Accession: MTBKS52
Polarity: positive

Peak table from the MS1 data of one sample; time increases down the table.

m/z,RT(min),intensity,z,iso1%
102.057,0.98,1.9e1,-,-
837.147,0.99,5.9e1,-,-
874.105,0.99,2.6e1,-,-
843.165,0.99,2.3e1,-,-
775.164,0.99,2.1e1,-,-
806.193,0.99,1.7e1,-,-
861.123,0.99,1.6e1,-,-
219.101,1.00,3.0e1,-,-
433.026,1.00,2.3e1,-,-
1202.271,1.00,1.7e1,-,-
397.050,1.01,3.3e1,-,-
141.969,1.01,1.4e1,-,-
781.173,1.01,9.1e0,-,-
495.029,1.02,4.8e1,-,-
494.030,1.02,2.1e1,-,-
591.980,1.02,1.3e1,-,-
890.039,1.02,1.3e1,-,-
129.015,1.02,9.1e0,-,-
105.113,1.02,8.1e0,-,-
279.054,1.03,3.6e1,-,-
106.048,1.03,1.3e1,-,-
177.959,1.04,9.9e0,-,-
264.023,1.05,2.6e1,-,-
247.051,1.07,3.5e1,-,-
499.128,1.07,1.4e1,-,-
293.020,1.07,1.1e1,-,-
247.044,1.07,4.5e1,-,-
115.038,1.08,1.8e1,-,-
102.095,1.08,1.3e1,-,-
157.014,1.10,2.8e1,-,-
321.973,1.11,3.1e1,-,-
348.079,1.11,3.0e1,-,-
102.091,1.11,1.8e1,-,-
231.975,1.11,1.7e1,-,-
133.059,1.11,9.1e0,-,-
205.954,1.12,2.8e1,-,-
368.008,1.12,2.0e1,-,-
205.960,1.12,2.9e1,-,-
115.042,1.12,2.2e1,-,-
129.020,1.12,1.4e1,-,-
